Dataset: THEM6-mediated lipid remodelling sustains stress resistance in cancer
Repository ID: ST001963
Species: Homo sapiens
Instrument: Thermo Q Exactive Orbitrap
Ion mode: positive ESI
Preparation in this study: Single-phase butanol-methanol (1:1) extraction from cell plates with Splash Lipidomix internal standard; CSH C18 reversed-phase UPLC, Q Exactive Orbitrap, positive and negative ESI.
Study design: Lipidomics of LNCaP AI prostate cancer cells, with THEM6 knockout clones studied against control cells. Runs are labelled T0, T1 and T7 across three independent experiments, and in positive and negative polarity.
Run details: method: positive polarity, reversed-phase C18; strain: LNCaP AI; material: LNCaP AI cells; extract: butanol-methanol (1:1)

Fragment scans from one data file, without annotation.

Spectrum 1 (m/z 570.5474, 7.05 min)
57.0702 : 0.07
69.0306 : 0.06
71.0856 : 0.09
81.0696 : 0.08
133.0861 : 0.10
228.7536 : 0.07
389.3008 : 0.09
549.3458 : 0.08
552.0854 : 0.10
570.5457 : 1.00

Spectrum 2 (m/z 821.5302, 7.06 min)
64.9665 : 0.15
120.9661 : 0.36
121.9993 : 0.15
138.0190 : 0.23
154.8267 : 0.19
189.0493 : 0.18
339.2885 : 0.53
363.2893 : 0.23
398.4716 : 0.17
457.2325 : 0.26
459.2471 : 1.00
483.2469 : 0.93
600.3029 : 0.23
724.9987 : 0.23
757.7266 : 0.19
769.9908 : 0.19
789.9130 : 0.20

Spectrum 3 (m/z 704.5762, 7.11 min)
184.0734 : 1.00

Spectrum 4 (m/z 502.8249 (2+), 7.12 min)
88.1122 : 0.24
164.9300 : 0.22
266.8788 : 0.21
284.8889 : 0.47
306.8703 : 0.12
368.8265 : 0.19
386.8372 : 1.00
404.8472 : 0.74

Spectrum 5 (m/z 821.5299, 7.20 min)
61.9209 : 0.13
83.0858 : 0.17
120.9663 : 0.22
184.9862 : 0.20
286.0416 : 0.19
339.2890 : 0.27
363.2943 : 0.20
369.0788 : 0.19
459.2471 : 0.68
483.2484 : 1.00
563.9128 : 0.19

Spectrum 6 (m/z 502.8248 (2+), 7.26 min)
88.1122 : 0.37
91.3669 : 0.09
164.9294 : 0.23
266.8787 : 0.14
284.8888 : 0.54
306.8710 : 0.06
368.8250 : 0.30
386.8369 : 1.00
404.8481 : 0.82

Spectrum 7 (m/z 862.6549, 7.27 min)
88.1122 : 1.00
121.0853 : 0.04
595.9147 : 0.04

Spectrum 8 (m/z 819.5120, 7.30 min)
82.8942 : 0.04
711.2963 : 0.06
745.8328 : 0.06
819.5126 : 1.00

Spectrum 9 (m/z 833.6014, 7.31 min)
59.0608 : 1.00
63.0137 : 0.08
71.9050 : 0.09
87.9029 : 0.09
99.0607 : 0.08
184.0738 : 0.22
280.6986 : 0.09
372.1969 : 0.09
402.2040 : 0.12
540.9879 : 0.11

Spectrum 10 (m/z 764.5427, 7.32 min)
184.0733 : 0.13
195.0031 : 1.00
570.5463 : 0.13
764.5389 : 0.10

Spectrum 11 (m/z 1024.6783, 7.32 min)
147.9538 : 0.08
183.9562 : 0.08
264.2690 : 1.00
502.4970 : 0.11
504.5089 : 0.08
520.5129 : 0.61

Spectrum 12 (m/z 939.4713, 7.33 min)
83.0677 : 0.05
142.9779 : 0.06
179.8618 : 0.06
248.9193 : 0.06
294.7773 : 0.07
487.4575 : 0.07
539.9323 : 0.07
767.1854 : 0.06
819.5113 : 1.00

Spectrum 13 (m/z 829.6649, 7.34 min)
88.1121 : 1.00
135.9743 : 0.06
180.0790 : 0.05
221.2689 : 0.05

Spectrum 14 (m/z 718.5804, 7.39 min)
184.0734 : 1.00
538.5198 : 0.06

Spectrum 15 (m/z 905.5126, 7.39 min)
190.8066 : 0.07
276.2946 : 0.08
286.9908 : 1.00
606.4862 : 0.10
905.5165 : 0.73

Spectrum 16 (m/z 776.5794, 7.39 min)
184.0734 : 1.00
339.2899 : 0.09
340.2921 : 0.13

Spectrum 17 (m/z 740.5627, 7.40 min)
184.0736 : 0.62
252.0516 : 0.03
446.1342 : 0.03
740.5656 : 1.00

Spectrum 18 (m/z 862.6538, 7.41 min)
88.1122 : 1.00
313.2747 : 0.06
602.5199 : 0.14

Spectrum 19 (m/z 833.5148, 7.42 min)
59.0607 : 0.21
184.0730 : 0.42
283.0190 : 1.00
551.5010 : 0.15
833.5064 : 0.05

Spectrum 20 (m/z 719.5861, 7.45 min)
184.0735 : 1.00
185.0770 : 0.15
539.5226 : 0.13
557.5359 : 0.06

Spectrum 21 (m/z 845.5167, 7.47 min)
86.0965 : 0.15
146.9817 : 0.05
542.4926 : 0.60
666.4832 : 1.00
725.5590 : 0.80
845.5208 : 0.08

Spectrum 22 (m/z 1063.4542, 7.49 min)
264.7036 : 0.12
319.2907 : 0.13
542.4898 : 0.20
666.4785 : 0.90
714.9816 : 0.15
725.5621 : 1.00

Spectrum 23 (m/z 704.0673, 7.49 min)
184.0733 : 1.00

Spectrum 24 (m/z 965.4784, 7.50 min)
68.0975 : 0.09
108.0344 : 0.09
203.7670 : 0.11
311.6772 : 0.10
446.9936 : 0.13
542.4960 : 0.34
666.4837 : 1.00
725.5565 : 0.61
791.2169 : 0.11

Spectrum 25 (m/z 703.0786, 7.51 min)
184.0734 : 1.00

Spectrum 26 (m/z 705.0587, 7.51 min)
184.0734 : 1.00
185.0770 : 0.17

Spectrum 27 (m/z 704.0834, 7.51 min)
184.0734 : 1.00
185.0769 : 0.05

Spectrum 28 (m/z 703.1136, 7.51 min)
184.0733 : 1.00

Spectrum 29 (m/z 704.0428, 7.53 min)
184.0734 : 1.00
185.0769 : 0.04

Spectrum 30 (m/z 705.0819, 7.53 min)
184.0734 : 1.00
185.0769 : 0.18
